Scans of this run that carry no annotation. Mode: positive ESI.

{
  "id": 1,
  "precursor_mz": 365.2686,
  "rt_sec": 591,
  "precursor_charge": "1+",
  "data": [[81.070,20],[93.070,17],[95.086,30],[97.101,100],[105.070,23],[107.086,18],[109.101,32],[119.086,27],[121.101,17],[125.096,16],[131.086,38],[133.101,14],[143.086,13],[145.101,26],[147.117,10],[157.101,14],[159.117,31],[161.133,36],[171.117,20],[173.133,66],[175.148,14],[179.143,15],[183.117,10],[185.133,35],[187.148,19],[189.128,8],[191.143,14],[197.133,8],[203.143,12],[213.128,9],[225.164,8],[231.138,9],[299.237,22],[311.237,24],[329.248,39],[347.259,12]]
}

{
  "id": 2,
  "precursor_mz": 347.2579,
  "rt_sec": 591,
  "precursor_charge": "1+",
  "data": [[81.070,35],[93.070,36],[95.086,48],[97.101,100],[105.070,36],[107.086,51],[109.065,21],[109.101,52],[119.086,49],[121.102,36],[125.097,38],[131.086,52],[133.101,33],[135.081,25],[135.117,21],[143.086,22],[145.101,49],[147.117,23],[157.101,34],[159.117,53],[161.133,43],[171.116,39],[173.132,58],[175.149,22],[185.132,59],[187.148,29],[189.128,24],[213.128,26],[231.139,22],[287.164,22],[299.236,28],[311.238,23],[329.174,31],[329.211,26],[329.245,44],[347.260,54]]
}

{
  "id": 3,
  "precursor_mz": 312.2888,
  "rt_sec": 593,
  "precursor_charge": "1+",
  "data": [[79.054,8],[81.070,21],[82.065,2],[83.086,15],[86.060,68],[91.054,8],[93.070,7],[94.066,2],[95.086,25],[97.065,3],[97.101,10],[105.070,11],[107.086,9],[108.081,2],[109.101,16],[111.117,2],[119.086,7],[121.101,7],[123.117,3],[133.102,12],[135.117,6],[147.117,10],[149.133,3],[155.107,6],[161.132,2],[259.242,6],[264.268,10],[276.268,8],[277.251,3],[294.279,100]]
}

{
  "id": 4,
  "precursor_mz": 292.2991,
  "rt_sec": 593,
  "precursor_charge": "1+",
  "data": [[81.070,1],[84.081,19],[95.085,1],[98.097,1],[109.101,1],[135.081,1],[145.102,1],[191.143,3],[192.147,10],[274.187,2],[292.300,100]]
}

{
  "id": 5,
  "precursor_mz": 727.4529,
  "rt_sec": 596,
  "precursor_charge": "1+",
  "data": [[81.070,3],[135.081,3],[151.102,3],[184.074,14],[242.979,3],[248.204,3],[283.132,3],[387.264,4],[457.349,3],[677.415,24],[695.427,100],[727.458,64]]
}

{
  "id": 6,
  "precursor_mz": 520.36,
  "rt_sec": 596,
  "data": [[86.097,10],[125.000,5],[184.074,100],[236.150,6],[520.364,23]]
}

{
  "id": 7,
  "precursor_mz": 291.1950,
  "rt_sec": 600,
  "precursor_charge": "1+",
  "data": [[81.070,19],[93.070,7],[95.086,16],[105.070,7],[107.085,21],[109.065,19],[109.101,20],[119.086,20],[121.101,15],[123.080,13],[131.086,6],[133.101,13],[135.080,18],[143.085,6],[145.101,17],[147.081,6],[147.117,6],[151.076,6],[157.101,13],[159.117,6],[161.133,6],[171.117,15],[173.132,17],[175.112,13],[177.128,6],[185.133,6],[187.112,6],[191.143,64],[215.144,6],[231.139,13],[231.175,11],[233.155,10],[255.175,6],[273.153,8],[273.185,36],[291.195,100]]
}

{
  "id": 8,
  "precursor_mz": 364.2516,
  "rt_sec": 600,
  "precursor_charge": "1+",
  "data": [[81.070,5],[82.065,16],[83.086,5],[93.070,6],[95.086,6],[96.081,6],[107.086,3],[108.081,8],[109.101,6],[119.086,3],[124.006,5],[135.117,2],[138.022,6],[150.022,12],[264.268,54],[323.162,5],[346.242,100]]
}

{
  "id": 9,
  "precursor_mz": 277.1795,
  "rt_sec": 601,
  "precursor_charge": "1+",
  "data": [[147.044,75],[165.055,100],[203.107,20],[221.118,50],[259.169,6],[277.180,5]]
}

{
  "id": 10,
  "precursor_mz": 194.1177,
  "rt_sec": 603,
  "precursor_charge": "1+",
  "data": [[93.070,4],[95.049,7],[107.049,4],[107.086,3],[109.065,1],[111.969,7],[121.065,3],[121.101,7],[129.979,4],[131.086,3],[135.044,51],[135.116,1],[138.091,5],[149.096,31],[177.091,5],[194.118,100]]
}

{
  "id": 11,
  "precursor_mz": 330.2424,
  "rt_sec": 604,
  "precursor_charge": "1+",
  "data": [[81.070,59],[93.070,35],[95.049,20],[95.086,33],[97.065,8],[105.070,20],[107.086,24],[109.101,10],[112.076,76],[119.086,40],[121.102,46],[123.044,35],[123.117,19],[125.060,9],[133.102,33],[135.081,10],[140.071,62],[147.080,10],[147.117,21],[149.096,69],[157.102,10],[161.097,38],[161.132,8],[163.112,19],[171.014,10],[173.133,10],[175.112,20],[175.148,99],[189.092,9],[189.128,9],[189.164,11],[206.118,38],[217.160,33],[285.219,36],[313.217,23],[330.244,100]]
}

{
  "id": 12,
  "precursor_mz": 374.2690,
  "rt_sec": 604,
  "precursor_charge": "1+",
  "data": [[79.054,2],[81.070,9],[91.054,3],[93.070,13],[95.049,18],[95.085,2],[107.085,13],[109.101,2],[112.076,7],[119.086,10],[121.101,16],[123.044,2],[123.117,4],[131.086,3],[133.101,3],[135.117,4],[138.092,7],[140.071,7],[147.080,2],[147.117,3],[149.096,100],[151.112,8],[157.102,3],[159.081,2],[159.118,3],[161.096,3],[173.132,2],[175.149,3],[177.091,30],[185.133,2],[194.118,76],[206.117,4],[255.232,27],[330.244,3],[356.230,2],[357.205,2]]
}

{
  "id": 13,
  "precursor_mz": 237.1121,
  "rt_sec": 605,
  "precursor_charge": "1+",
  "data": [[81.070,14],[83.049,13],[93.070,7],[95.086,14],[107.086,27],[109.065,15],[109.101,17],[111.044,28],[111.081,15],[119.085,15],[121.101,22],[123.080,7],[125.060,11],[131.086,8],[133.101,8],[135.081,23],[135.117,14],[145.102,17],[149.096,17],[149.133,8],[153.055,41],[163.112,14],[172.978,19],[173.133,7],[177.128,48],[177.164,14],[181.050,40],[181.122,16],[191.107,40],[191.144,26],[195.102,15],[209.117,100],[219.102,14],[219.139,18],[219.174,8],[237.110,34]]
}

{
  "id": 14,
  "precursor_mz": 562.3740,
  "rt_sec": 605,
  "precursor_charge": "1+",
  "data": [[86.097,5],[104.107,100],[132.102,23],[178.108,6],[562.375,77]]
}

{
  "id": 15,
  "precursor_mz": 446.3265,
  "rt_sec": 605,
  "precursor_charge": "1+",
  "data": [[98.097,100],[148.112,3],[150.128,3],[210.149,28],[228.160,17],[236.149,3],[392.294,2],[410.306,11],[428.316,36],[446.327,64]]
}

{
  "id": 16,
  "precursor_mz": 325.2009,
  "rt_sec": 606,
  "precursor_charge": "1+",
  "data": [[111.044,5],[115.039,2],[153.055,7],[181.050,6],[181.122,3],[191.107,5],[209.117,100],[219.102,3],[237.112,98],[251.128,4],[269.138,22],[293.174,10]]
}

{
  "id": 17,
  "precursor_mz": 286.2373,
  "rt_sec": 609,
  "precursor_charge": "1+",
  "data": [[128.107,43],[156.102,100],[174.113,15],[286.239,6]]
}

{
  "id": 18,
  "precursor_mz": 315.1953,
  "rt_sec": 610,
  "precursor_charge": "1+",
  "data": [[81.070,10],[85.101,9],[93.070,9],[95.049,8],[95.086,17],[105.070,9],[107.086,10],[109.065,5],[109.101,10],[119.086,11],[121.101,10],[123.117,5],[131.086,9],[133.101,8],[135.081,9],[143.085,10],[145.101,12],[147.117,10],[157.102,9],[159.117,14],[171.117,10],[173.133,14],[183.117,4],[185.133,8],[187.112,38],[197.133,4],[199.112,10],[209.133,5],[213.127,5],[229.195,29],[255.174,5],[269.189,15],[297.152,4],[297.185,42],[306.262,5],[315.194,100]]
}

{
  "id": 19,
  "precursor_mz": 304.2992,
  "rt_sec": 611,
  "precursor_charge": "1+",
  "data": [[91.054,41],[212.237,25],[304.300,100]]
}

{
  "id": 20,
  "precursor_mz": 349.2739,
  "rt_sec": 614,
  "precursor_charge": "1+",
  "data": [[81.070,11],[85.101,100],[93.070,8],[95.086,19],[105.070,11],[107.086,19],[109.101,16],[119.086,22],[121.101,11],[131.086,11],[133.101,15],[135.117,7],[143.086,4],[145.101,23],[147.117,8],[157.102,13],[159.117,17],[161.096,4],[161.133,7],[171.117,8],[173.133,20],[175.149,12],[185.133,11],[187.148,19],[193.159,4],[197.132,4],[199.148,10],[201.164,15],[205.159,8],[211.148,7],[271.205,8],[301.253,27],[313.251,21],[331.227,6],[331.264,20],[349.276,17]]
}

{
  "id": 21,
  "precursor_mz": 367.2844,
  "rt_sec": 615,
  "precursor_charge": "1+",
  "data": [[81.070,6],[83.086,6],[85.101,100],[93.070,9],[95.086,13],[105.070,9],[107.086,12],[109.101,14],[119.086,21],[121.102,11],[123.117,6],[131.086,10],[133.101,15],[135.117,8],[145.101,14],[147.117,7],[157.102,10],[159.117,14],[171.117,5],[173.133,15],[175.148,25],[185.133,10],[187.148,17],[189.164,7],[193.159,8],[197.133,6],[199.148,9],[201.164,8],[205.158,5],[211.148,5],[275.200,7],[283.241,6],[301.253,28],[313.252,19],[331.263,28],[349.274,7]]
}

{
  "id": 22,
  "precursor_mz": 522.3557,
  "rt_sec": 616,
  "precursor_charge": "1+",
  "data": [[86.097,12],[124.999,5],[184.074,100]]
}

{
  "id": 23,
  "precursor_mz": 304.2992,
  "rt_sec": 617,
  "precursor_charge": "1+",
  "data": [[80.050,3],[91.054,38],[212.238,22],[304.300,100]]
}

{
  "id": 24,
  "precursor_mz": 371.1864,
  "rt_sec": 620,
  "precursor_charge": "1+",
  "data": [[81.070,4],[90.091,4],[93.070,3],[95.049,2],[95.086,3],[105.070,2],[107.086,4],[109.101,9],[121.065,2],[121.101,5],[123.081,2],[130.977,4],[133.101,3],[135.117,3],[145.101,4],[147.080,2],[151.074,10],[171.117,3],[183.117,3],[185.133,2],[197.134,3],[200.048,21],[201.127,2],[243.103,100],[253.159,2],[259.061,13],[268.264,3],[282.279,17],[339.193,9],[353.211,3],[371.185,77]]
}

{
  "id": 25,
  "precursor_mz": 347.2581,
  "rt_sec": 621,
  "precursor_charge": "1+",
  "data": [[81.070,18],[83.086,10],[85.101,100],[93.070,15],[95.049,6],[95.085,20],[105.070,13],[107.086,22],[109.101,18],[111.080,6],[119.086,25],[121.101,20],[131.086,18],[133.101,16],[143.086,11],[145.101,17],[147.081,6],[147.117,12],[149.096,10],[157.101,15],[159.117,14],[171.117,20],[173.133,62],[185.133,21],[187.148,16],[191.142,6],[197.133,13],[199.148,18],[285.220,11],[287.164,5],[299.236,6],[311.237,17],[315.160,21],[329.211,9],[329.248,28],[347.258,53]]
}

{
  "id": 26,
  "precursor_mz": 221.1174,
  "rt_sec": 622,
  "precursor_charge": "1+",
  "data": [[133.101,3],[137.060,11],[161.096,100],[165.055,72],[175.112,24],[179.107,59],[193.122,4],[203.107,21],[221.118,61]]
}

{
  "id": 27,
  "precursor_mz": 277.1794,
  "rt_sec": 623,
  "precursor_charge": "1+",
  "data": [[121.065,2],[135.081,3],[137.060,3],[151.112,2],[161.060,4],[161.096,100],[163.076,7],[165.055,25],[175.112,26],[179.107,14],[203.107,74],[219.139,9],[221.118,54],[236.173,5],[277.179,8]]
}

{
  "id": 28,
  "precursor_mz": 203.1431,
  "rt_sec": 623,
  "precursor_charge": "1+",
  "data": [[119.086,2],[143.086,1],[145.101,1],[155.085,1],[156.093,1],[157.101,5],[159.117,1],[161.096,2],[161.133,2],[170.109,12],[185.133,30],[203.143,100]]
}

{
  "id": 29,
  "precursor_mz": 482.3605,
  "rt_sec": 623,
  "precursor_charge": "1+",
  "data": [[86.097,9],[104.107,100],[125.000,5],[184.074,13],[482.361,22]]
}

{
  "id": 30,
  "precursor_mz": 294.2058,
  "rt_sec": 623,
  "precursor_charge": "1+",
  "data": [[161.096,35],[165.055,17],[175.112,8],[179.107,9],[203.107,39],[221.118,100],[277.179,3]]
}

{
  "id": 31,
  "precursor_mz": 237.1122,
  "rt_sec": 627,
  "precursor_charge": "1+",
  "data": [[79.055,2],[81.070,2],[83.049,7],[83.086,2],[85.029,2],[93.070,4],[95.086,5],[97.065,5],[107.086,8],[109.029,3],[109.101,5],[111.044,28],[111.081,11],[121.101,5],[125.024,6],[125.060,11],[129.055,3],[135.045,9],[135.080,5],[145.102,5],[149.097,6],[153.055,34],[153.091,2],[159.118,2],[163.039,10],[163.112,8],[177.091,5],[181.050,60],[181.122,12],[191.107,23],[195.102,15],[196.178,3],[209.117,100],[219.102,15],[219.138,11],[237.112,71]]
}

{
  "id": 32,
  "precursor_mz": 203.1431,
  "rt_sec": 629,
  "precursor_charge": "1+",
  "data": [[81.070,2],[95.086,2],[105.070,3],[107.086,1],[109.101,1],[111.968,5],[117.070,1],[119.086,5],[129.979,2],[133.101,5],[143.086,2],[145.102,2],[147.079,1],[147.117,4],[156.094,2],[157.101,7],[159.117,4],[161.096,9],[161.133,3],[170.109,12],[175.112,2],[185.133,29],[203.143,100]]
}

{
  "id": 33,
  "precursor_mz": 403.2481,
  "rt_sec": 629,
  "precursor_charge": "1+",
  "data": [[79.054,9],[81.070,5],[91.054,10],[93.070,10],[95.049,7],[95.086,71],[105.070,25],[107.049,5],[107.086,17],[109.065,7],[109.101,16],[117.070,4],[119.086,20],[121.101,8],[123.080,12],[125.060,7],[131.086,14],[133.101,100],[135.081,7],[137.096,22],[145.101,4],[149.096,17],[151.076,20],[153.091,5],[159.081,7],[159.117,5],[161.133,51],[167.107,5],[169.086,38],[177.091,14],[195.102,19],[213.112,13],[229.159,7],[367.227,5],[385.238,13],[403.247,15]]
}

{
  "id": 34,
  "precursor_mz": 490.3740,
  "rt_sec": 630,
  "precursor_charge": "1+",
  "data": [[86.097,4],[104.107,100],[132.102,20],[490.374,99]]
}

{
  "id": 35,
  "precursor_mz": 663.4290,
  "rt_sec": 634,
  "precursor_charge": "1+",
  "data": [[95.086,6],[109.101,13],[121.102,7],[135.117,6],[136.062,9],[186.074,7],[215.905,5],[419.990,7],[522.460,12],[571.334,7],[660.471,6],[663.435,100]]
}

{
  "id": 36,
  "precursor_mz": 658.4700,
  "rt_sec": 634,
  "data": [[76.928,4],[78.000,4],[89.060,15],[121.856,4],[227.201,100],[493.658,5],[593.140,5],[602.512,6]]
}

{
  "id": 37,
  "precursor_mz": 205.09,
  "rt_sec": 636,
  "data": [[90.948,2],[113.964,39],[121.029,2],[121.101,4],[131.974,23],[149.024,100],[154.990,6]]
}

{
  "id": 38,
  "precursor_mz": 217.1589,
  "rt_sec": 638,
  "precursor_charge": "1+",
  "data": [[80.948,4],[90.977,1],[119.086,2],[133.101,3],[143.086,2],[145.101,1],[147.117,1],[156.094,1],[157.101,5],[159.117,3],[161.096,3],[170.109,3],[171.117,18],[173.133,3],[175.112,1],[175.148,3],[184.125,2],[199.148,14],[217.159,100]]
}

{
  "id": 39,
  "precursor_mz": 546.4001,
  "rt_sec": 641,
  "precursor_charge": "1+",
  "data": [[85.101,23],[87.044,10],[89.060,100],[91.054,2],[93.070,4],[119.086,2],[121.065,38],[131.071,2],[133.086,72],[135.080,3],[147.081,12],[149.096,6],[163.112,4],[165.091,24],[167.107,2],[177.112,21],[191.106,3],[209.117,13],[211.134,2],[221.139,2],[247.206,29],[271.154,2],[273.222,3],[291.232,40],[315.179,4],[317.248,2],[335.258,9],[359.206,2],[403.233,23],[447.348,5],[529.374,25],[546.400,2]]
}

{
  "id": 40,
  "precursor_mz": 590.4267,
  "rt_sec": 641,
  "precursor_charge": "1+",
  "data": [[85.101,19],[87.044,15],[89.060,100],[93.070,2],[104.107,2],[107.049,3],[109.101,2],[119.050,2],[121.065,32],[131.070,4],[133.086,73],[135.081,10],[147.080,18],[149.096,17],[161.096,2],[163.112,9],[165.091,19],[177.113,22],[191.107,3],[193.122,2],[209.117,9],[221.137,7],[235.134,3],[247.206,23],[253.143,3],[291.232,47],[335.258,9],[447.261,10],[447.348,3],[448.348,2],[573.401,18],[575.253,2]]
}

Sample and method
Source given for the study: environmental samples
MS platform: Q Exactive
Extract: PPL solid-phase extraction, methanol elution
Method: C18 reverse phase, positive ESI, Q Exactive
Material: seawater dissolved organic matter
Latitude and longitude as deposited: 34.85 N, 121.48 W
Study: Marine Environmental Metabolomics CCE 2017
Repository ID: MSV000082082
